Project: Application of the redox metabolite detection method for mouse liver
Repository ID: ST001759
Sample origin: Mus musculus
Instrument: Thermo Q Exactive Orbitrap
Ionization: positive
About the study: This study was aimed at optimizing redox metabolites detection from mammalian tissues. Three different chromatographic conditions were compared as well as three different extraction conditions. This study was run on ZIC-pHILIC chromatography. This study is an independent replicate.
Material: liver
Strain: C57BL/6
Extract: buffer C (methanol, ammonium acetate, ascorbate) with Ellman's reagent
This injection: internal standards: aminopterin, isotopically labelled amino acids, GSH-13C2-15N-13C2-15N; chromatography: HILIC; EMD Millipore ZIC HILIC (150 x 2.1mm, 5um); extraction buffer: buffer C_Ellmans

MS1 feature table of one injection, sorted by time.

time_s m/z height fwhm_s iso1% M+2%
601 447.004 5.2e4 12 - -
601 175.133 5.2e4 68 - -
601 600.050 4.6e4 7 - -
601 294.227 4.5e4 66 - -
601 293.021 4.1e4 13 - -
601 424.363 4.0e4 7 - -
601 450.005 2.5e4 9 - -
601 476.322 2.3e4 8 - -
603 519.039 2.4e5 12 - -
603 335.064 1.1e5 13 - -
603 339.070 6.5e4 13 - -
603 774.054 6.1e4 13 - -
603 468.016 5.5e4 15 - -
603 292.102 5.5e4 13 - -
603 482.198 5.1e4 12 - -
603 157.134 4.2e4 84 - -
603 325.113 4.1e4 20 - -
603 247.129 2.6e4 9 - -
605 192.050 8.8e4 26 - -
605 541.021 7.5e4 10 - -
605 752.072 7.4e4 11 - -
605 178.071 3.4e4 14 - -
605 426.100 3.0e4 9 - -
607 245.113 2.4e5 13 - -
607 342.139 2.2e5 9 - -
607 97.028 2.0e5 9 - -
607 405.009 1.9e5 15 - -
607 212.043 1.7e5 13 - -
607 213.016 1.7e5 15 - -
607 464.373 1.5e5 119 - -
607 671.061 1.4e5 13 - -
607 360.150 1.4e5 37 - -
607 309.129 1.4e5 18 - -
607 649.078 1.2e5 11 - -
607 370.101 7.8e4 13 - -
607 625.114 6.6e4 13 - -
607 168.066 5.9e4 15 - -
607 559.095 5.0e4 42 - -
607 932.125 5.0e4 11 - -
607 196.073 4.6e4 13 - -
607 472.001 4.3e4 26 - -
607 135.081 3.1e4 20 - -
607 238.092 3.1e4 9 - -
607 183.149 2.8e4 15 - -
607 336.310 2.7e4 28 - -
609 365.105 2.2e5 30 - -
609 188.055 1.8e5 13 - -
609 369.007 1.4e5 13 - -
609 422.036 1.2e5 15 - -
609 342.069 8.0e4 15 - -
609 388.181 7.5e4 21 - -
609 381.100 7.4e4 15 - -
609 142.050 7.3e4 11 - -
609 954.106 6.6e4 9 - -
609 376.145 5.8e4 13 - -
609 408.272 4.2e4 78 - -
609 653.146 4.0e4 11 - -
609 358.126 4.0e4 18 - -
609 646.038 3.4e4 11 - -
609 340.394 3.1e4 13 - -
609 684.201 2.7e4 11 - -
609 197.154 2.2e4 9 - -
612 652.053 1.7e5 15 23 -
612 511.097 1.6e5 15 - -
612 227.064 8.8e4 18 - -
612 210.061 8.5e4 23 - -
612 112.051 4.9e4 13 - -
614 353.112 1.2e5 13 - -
614 260.053 9.7e4 15 - -
614 394.127 4.0e4 9 - -
614 235.056 3.8e4 22 - -
614 244.191 3.4e4 13 - -
614 280.104 3.2e4 20 - -
614 324.059 3.1e4 11 - -
614 273.119 3.1e4 9 - -
614 758.220 2.7e4 9 - -
614 110.071 2.5e4 20 - -
616 172.072 1.4e5 18 - -
616 262.103 1.3e5 28 - -
616 174.998 1.2e5 20 - -
616 236.998 8.4e4 20 - -
616 214.969 5.5e4 11 - -
616 450.158 5.5e4 11 - -
616 251.034 4.9e4 24 - -
616 182.058 4.2e4 13 - -
616 366.109 4.0e4 22 - -
616 232.170 3.6e4 13 - -
616 417.040 3.5e4 28 - -
616 255.064 3.2e4 9 - -
616 382.989 2.9e4 11 - -
616 125.096 2.6e4 9 - -
616 370.052 2.4e4 13 - -
616 99.055 2.3e4 9 - -
618 231.097 2.0e5 13 - -
618 255.009 1.8e5 20 - -
618 139.018 1.5e5 66 - -
618 191.066 1.1e5 20 - -
618 156.987 1.1e5 15 - -
618 451.007 8.1e4 15 - -
618 144.987 5.8e4 18 - -
618 74.099 4.8e4 18 - -
618 261.144 4.5e4 13 - -
618 421.321 3.6e4 31 - -
618 332.156 3.4e4 11 - -
618 74.060 3.0e4 18 - -
618 332.999 2.9e4 11 - -
618 193.008 2.6e4 9 - -
618 186.185 2.6e4 11 - -
620 439.142 1.2e5 13 - -
620 213.048 5.9e4 13 - -
620 196.980 5.9e4 18 - -
620 293.989 4.2e4 20 - -
620 186.149 3.8e4 9 - -
620 124.039 3.3e4 48 - -
620 381.079 3.3e4 13 - -
620 460.269 3.2e4 33 - -
620 143.082 2.8e4 35 - -
620 180.045 2.4e4 11 - -
623 292.114 4.8e4 15 - -
623 187.071 4.4e4 13 - -
623 372.066 3.7e4 42 - -
623 284.085 3.4e4 13 - -
623 168.123 3.2e4 18 - -
623 170.129 2.8e4 20 - -
623 394.112 2.3e4 11 - -
623 115.075 2.2e4 9 - -
625 393.018 2.1e5 13 - -
625 146.165 2.1e5 20 - -
625 697.101 1.1e5 11 - -
625 275.171 9.1e4 13 - -
625 235.092 8.7e4 20 - -
625 427.031 6.3e4 13 - -
625 387.010 6.3e4 9 - -
625 719.083 6.0e4 11 - -
625 436.142 4.8e4 9 - -
625 250.051 4.3e4 9 - -
625 274.990 4.2e4 15 - -
625 176.165 4.2e4 18 - -
625 449.367 4.0e4 26 - -
625 449.014 3.8e4 11 - -
625 157.080 3.7e4 15 - -
625 231.026 3.5e4 11 - -
625 243.965 3.4e4 11 - -
625 190.050 3.4e4 18 - -
625 233.067 3.1e4 9 - -
625 172.097 2.9e4 22 - -
625 241.049 2.7e4 9 - -
625 320.001 2.7e4 11 - -
625 297.058 2.7e4 18 - -
625 214.180 2.5e4 13 - -
625 200.165 2.2e4 9 - -
627 364.121 2.3e5 11 - -
627 299.121 1.9e5 11 - -
627 128.954 1.6e5 15 - -
627 204.123 5.8e4 39 - -
627 126.103 5.0e4 20 - -
627 526.431 4.8e4 33 - -
627 208.118 4.1e4 11 - -
627 143.040 3.6e4 39 - -
627 129.139 3.5e4 18 - -
627 156.138 3.4e4 39 - -
627 251.047 3.0e4 13 - -
627 162.929 2.7e4 11 - -
627 468.389 2.5e4 9 - -
627 472.339 2.4e4 13 - -
627 198.113 2.4e4 11 - -
627 476.322 2.3e4 13 - -
627 211.169 2.2e4 9 - -
629 262.151 1.4e5 11 - -
629 239.014 5.2e4 11 - -
631 232.140 2.4e5 13 - -
631 354.139 8.7e4 31 - -
631 475.095 6.7e4 20 - -
631 490.073 6.3e4 9 - -
631 667.121 3.2e4 9 - -
631 158.118 2.6e4 11 - -
631 118.069 2.2e4 13 - -
634 164.008 2.5e5 15 - -
634 185.990 1.4e5 13 - -
634 139.018 1.3e5 24 - -
634 221.077 4.6e4 9 - -
634 120.966 4.3e4 11 - -
634 220.004 3.7e4 9 - -
634 220.925 3.7e4 18 - -
634 283.045 3.5e4 9 - -
634 102.091 3.4e4 28 - -
634 321.951 3.4e4 9 - -
634 340.267 3.4e4 11 - -
634 138.091 2.9e4 20 - -
634 82.014 2.7e4 35 - -
634 178.123 2.6e4 20 - -
634 125.038 2.5e4 11 - -
636 346.041 1.2e5 31 - -
636 283.967 7.3e4 11 - -
636 112.051 5.4e4 33 - -
636 316.961 4.9e4 20 - -
636 305.027 4.1e4 9 - -
636 297.916 3.8e4 13 - -
636 195.968 2.5e4 9 - -
638 262.907 1.9e5 15 - -
638 263.124 1.2e5 15 - -
638 402.160 9.9e4 15 - -
638 380.858 9.6e4 13 - -
638 402.056 6.1e4 13 - -
638 430.862 5.8e4 11 - -
638 145.050 4.8e4 24 - -
638 446.020 4.2e4 9 - -
638 354.866 4.0e4 11 - -
638 144.138 3.9e4 79 - -
638 600.519 3.7e4 33 - -
638 232.170 3.6e4 35 - -
638 300.983 3.5e4 15 - -
638 279.686 3.2e4 13 - -
638 107.070 3.0e4 24 - -
638 179.064 2.9e4 11 - -
638 401.918 2.6e4 9 - -
638 154.086 2.6e4 9 - -
638 123.117 2.6e4 18 - -
638 125.096 2.4e4 18 - -
640 109.028 1.4e5 15 - -
640 218.984 1.3e5 28 - -
640 492.405 7.6e4 162 - -
640 203.007 7.4e4 26 - -
640 373.911 6.4e4 15 - -
640 382.865 4.7e4 13 - -
640 176.962 4.7e4 20 - -
640 260.053 4.3e4 15 - -
640 395.058 3.9e4 13 - -
640 474.825 3.8e4 9 - -
640 338.076 3.5e4 11 - -
640 424.363 3.5e4 22 - -
640 166.107 3.4e4 26 - -
640 278.881 3.1e4 11 - -
640 158.922 2.9e4 11 - -
640 414.884 2.9e4 9 - -
640 360.996 2.7e4 20 - -
640 379.915 2.7e4 13 - -
640 177.091 2.5e4 11 - -
642 305.001 1.3e5 22 - -
642 306.094 1.0e5 20 - -
642 300.891 8.3e4 22 - -
642 207.005 5.9e4 13 - -
642 263.052 5.5e4 11 - -
642 335.135 5.4e4 15 - -
642 424.960 5.2e4 15 - -
642 375.133 4.8e4 13 - -
642 452.843 4.7e4 11 - -
642 449.367 4.6e4 20 - -
642 278.063 4.6e4 22 - -
642 468.389 3.8e4 20 - -
642 260.011 3.5e4 26 - -
642 74.099 3.4e4 9 - -
642 139.112 3.2e4 20 - -
642 149.060 3.2e4 31 - -
642 177.958 3.1e4 18 - -
642 494.938 3.0e4 9 - -
642 285.034 2.8e4 11 - -
642 395.893 2.7e4 13 - -
642 252.159 2.6e4 22 - -
642 116.107 2.3e4 33 - -
645 631.149 1.4e5 13 25 -
645 522.203 1.0e5 28 - -
645 357.056 9.2e4 13 - -
645 402.978 6.4e4 20 - -
645 653.131 4.9e4 11 - -
645 611.184 3.4e4 101 - -
645 476.322 2.8e4 9 - -
645 570.457 2.8e4 35 - -
645 616.176 2.8e4 9 - -
645 229.235 2.8e4 15 - -
645 436.866 2.6e4 11 - -
645 685.202 2.2e4 9 - -
647 223.075 1.8e5 15 - -
647 284.197 1.6e5 159 - -
647 276.155 1.3e5 18 - -
647 225.016 5.7e4 18 - -
647 322.295 3.9e4 13 - -
647 298.993 3.3e4 13 - -
647 518.432 3.0e4 22 - -
647 422.338 3.0e4 9 - -
647 172.097 2.5e4 15 - -
647 244.191 2.4e4 15 - -
649 261.037 2.1e5 18 - -
649 290.134 9.2e4 15 - -
649 432.988 8.6e4 15 - -
649 219.134 6.7e4 13 - -
649 464.912 4.8e4 15 - -
649 241.154 4.3e4 35 - -
649 415.211 3.4e4 61 - -
649 325.113 3.0e4 18 - -
649 128.071 3.0e4 20 - -
649 214.180 3.0e4 24 - -
649 746.097 2.7e4 11 - -
649 251.047 2.7e4 24 - -
649 445.120 2.1e4 9 - -
651 233.149 2.5e5 13 - -
651 527.158 1.3e5 24 - -
651 335.011 1.3e5 13 - -
651 336.105 1.2e5 15 - -
651 214.047 1.0e5 15 - -
651 255.026 8.9e4 13 - -
651 290.063 8.3e4 13 - -
651 139.039 8.2e4 13 - -
651 231.011 8.0e4 20 - -
651 442.929 5.1e4 17 - -
651 291.047 5.1e4 11 - -
651 469.049 4.7e4 11 - -
651 391.006 4.5e4 11 - -
651 191.010 4.4e4 11 - -
651 205.082 4.3e4 15 - -
651 162.998 4.0e4 11 - -
651 216.018 4.0e4 22 - -
651 173.165 3.8e4 37 - -
651 168.123 3.7e4 28 - -
651 463.147 3.6e4 28 - -
651 253.996 3.5e4 11 - -
651 268.967 3.4e4 20 - -
651 580.322 3.2e4 26 - -
651 115.112 3.1e4 35 - -
651 183.102 2.7e4 20 - -
651 120.044 2.6e4 9 - -
651 173.154 2.5e4 9 - -
651 385.979 2.2e4 9 - -
653 140.995 1.5e5 13 - -
653 372.952 7.1e4 28 - -
653 274.975 5.9e4 33 - -
653 543.033 3.4e4 11 - -
653 480.234 3.0e4 13 - -
653 220.182 2.8e4 18 - -
653 421.322 2.5e4 13 - -
655 389.132 1.7e5 15 - -
655 303.047 1.0e5 15 - -
655 482.997 8.3e4 17 - -
655 285.121 4.2e4 9 - -
655 476.980 3.7e4 9 - -
655 174.992 3.5e4 98 - -
655 118.068 3.0e4 9 - -
655 186.149 2.9e4 9 - -
658 291.155 7.2e4 13 - -
658 567.062 5.9e4 13 - -
658 570.998 4.2e4 20 - -
658 343.040 3.8e4 15 - -
658 178.123 2.7e4 33 - -
658 702.985 2.5e4 9 - -
660 611.026 2.3e5 13 17 -
660 181.008 2.3e5 28 - -
660 230.096 2.2e5 9 - -
660 173.021 1.8e5 9 - -
660 116.071 1.6e5 9 - -
660 426.991 1.3e5 13 - -
660 654.061 1.3e5 15 - -
660 126.055 1.1e5 44 - -
660 529.970 8.0e4 22 - -
660 138.055 6.6e4 11 - -
660 101.060 4.0e4 24 - -
660 169.134 4.0e4 28 - -
660 154.086 3.9e4 9 - -
660 304.161 3.8e4 13 - -
660 394.352 3.8e4 37 - -
660 102.091 3.7e4 37 - -
660 74.060 3.5e4 35 - -
660 358.980 3.5e4 61 - -
660 262.050 3.3e4 11 - -
660 169.086 3.1e4 26 - -
660 178.036 3.1e4 22 - -
660 72.081 3.1e4 9 - -
660 109.101 2.8e4 17 - -
660 488.301 2.8e4 15 - -
660 183.149 2.4e4 9 - -
660 139.075 2.4e4 13 - -
660 189.123 2.4e4 9 - -
660 244.191 2.4e4 9 - -
662 253.118 1.2e5 13 - -
662 250.188 4.5e4 50 - -
662 179.064 2.7e4 11 - -
664 191.066 7.0e4 15 - -
664 252.123 3.1e4 31 - -
664 206.067 3.0e4 35 - -
664 463.147 2.9e4 9 - -
664 334.124 2.9e4 13 - -
666 276.119 7.5e4 11 - -
666 616.051 4.6e4 11 - -
666 305.145 4.0e4 11 - -
666 499.989 2.6e4 9 - -
666 188.130 2.4e4 11 - -
669 506.007 6.2e4 13 - -
669 443.039 5.1e4 11 - -
669 464.024 3.7e4 9 - -
669 287.221 3.4e4 22 - -
669 421.322 3.3e4 50 - -
669 570.457 3.1e4 9 - -
669 538.083 3.0e4 9 - -
669 183.102 2.6e4 9 - -
671 408.029 1.6e5 15 - -
671 139.018 1.5e5 44 - -
671 727.123 1.4e5 11 21 -
671 104.103 6.7e4 11 - -
671 402.021 5.3e4 13 - -
671 749.103 4.7e4 11 - -
671 449.366 2.6e4 11 - -
